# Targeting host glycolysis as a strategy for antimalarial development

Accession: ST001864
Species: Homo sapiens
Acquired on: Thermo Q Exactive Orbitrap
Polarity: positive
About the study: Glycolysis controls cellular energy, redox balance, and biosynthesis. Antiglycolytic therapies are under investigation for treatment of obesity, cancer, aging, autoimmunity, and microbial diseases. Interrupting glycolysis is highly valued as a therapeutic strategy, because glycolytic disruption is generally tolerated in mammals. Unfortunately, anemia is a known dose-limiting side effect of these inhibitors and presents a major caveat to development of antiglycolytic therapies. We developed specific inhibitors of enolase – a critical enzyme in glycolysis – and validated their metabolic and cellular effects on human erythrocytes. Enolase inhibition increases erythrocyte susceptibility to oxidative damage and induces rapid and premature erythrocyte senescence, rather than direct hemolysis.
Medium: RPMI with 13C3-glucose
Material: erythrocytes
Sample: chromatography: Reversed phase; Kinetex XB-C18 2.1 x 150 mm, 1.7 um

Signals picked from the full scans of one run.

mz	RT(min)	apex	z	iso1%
104.053	1.23	3.3e6	-	-
119.050	1.23	3.1e6	-	-
203.139	1.23	2.9e6	-	-
420.180	1.23	2.9e6	-	-
249.243	1.23	2.8e6	-	-
205.119	1.23	2.5e6	-	-
145.988	1.23	2.3e6	-	-
246.091	1.23	1.6e6	-	-
174.149	1.23	1.1e6	-	-
172.133	1.23	9.8e5	-	-
189.123	1.23	8.5e5	-	-
121.065	1.23	7.7e5	-	-
248.148	1.23	7.5e5	-	-
356.185	1.23	7.3e5	-	-
219.134	1.23	7.1e5	-	-
200.128	1.23	7.0e5	-	-
102.003	1.23	6.2e5	-	-
437.252	1.23	4.6e5	-	-
191.954	1.23	4.5e5	-	-
79.022	1.24	3.1e9	-	-
132.102	1.24	2.9e8	1	6
86.097	1.24	8.3e7	1	6
101.004	1.24	5.5e7	1	3
150.058	1.24	3.2e7	1	5
210.116	1.24	6.1e6	-	-
116.978	1.24	5.7e6	-	-
179.017	1.24	4.7e6	-	-
493.338	1.24	2.4e6	-	-
370.201	1.24	2.3e6	-	-
522.329	1.24	1.7e6	-	-
694.978	1.24	1.6e6	-	-
393.020	1.24	1.3e6	-	-
716.307	1.24	1.2e6	-	-
390.010	1.24	1.2e6	-	-
491.323	1.24	1.1e6	-	-
138.018	1.24	8.9e5	-	-
370.032	1.24	8.9e5	-	-
525.310	1.24	8.4e5	-	-
69.071	1.24	8.0e5	-	-
376.260	1.25	1.4e7	1	21
166.086	1.25	1.3e7	1	12
120.081	1.25	1.2e7	1	9
507.354	1.25	9.5e6	1	29
414.215	1.25	8.5e6	1	21
188.071	1.25	4.8e6	1	11
398.242	1.25	3.0e6	-	-
205.097	1.25	2.5e6	-	-
614.358	1.25	2.1e6	-	-
694.854	1.25	1.5e6	-	-
779.608	1.25	1.4e6	-	-
789.467	1.25	1.4e6	-	-
779.702	1.25	1.1e6	-	-
773.494	1.25	1.1e6	-	-
714.558	1.25	1.0e6	-	-
271.974	1.25	4.7e5	-	-
779.792	1.26	1.2e6	-	-
300.278	1.26	8.2e5	-	-
213.142	1.26	5.9e5	-	-
695.353	1.26	4.5e5	-	-
689.320	1.27	2.4e6	-	-
659.263	1.27	1.5e6	-	-
721.858	1.27	1.4e6	3	66
695.104	1.27	1.1e6	-	-
541.339	1.27	7.3e5	-	-
120.048	1.28	2.8e6	-	-
722.146	1.28	2.6e6	-	-
722.287	1.28	1.5e6	-	-
841.111	1.28	1.2e6	-	-
890.648	1.28	6.9e5	-	-
756.385	1.28	6.5e5	-	-
79.019	1.29	1.9e7	-	-
722.048	1.29	3.1e6	-	-
689.184	1.29	2.4e6	-	-
722.099	1.29	2.1e6	-	-
689.229	1.29	1.9e6	-	-
722.003	1.29	1.8e6	-	-
689.364	1.29	1.3e6	-	-
797.104	1.29	1.3e6	-	-
758.252	1.29	1.1e6	-	-
688.684	1.29	1.0e6	-	-
841.948	1.29	7.7e5	2	159
797.844	1.30	3.3e6	-	-
688.457	1.30	2.4e6	1	39
689.139	1.30	2.0e6	-	-
841.280	1.30	2.0e6	-	-
842.390	1.30	1.8e6	-	-
757.951	1.30	1.8e6	-	-
842.221	1.30	1.7e6	-	-
891.823	1.30	1.4e6	-	-
757.101	1.30	1.4e6	-	-
721.908	1.30	1.4e6	3	124
757.300	1.30	1.4e6	-	-
841.165	1.30	1.4e6	-	-
797.684	1.30	1.3e6	-	-
758.301	1.30	1.2e6	-	-
797.001	1.30	1.2e6	-	-
659.437	1.30	1.1e6	-	-
721.189	1.30	9.6e5	-	-
797.212	1.30	7.9e5	-	-
688.366	1.30	7.3e5	-	-
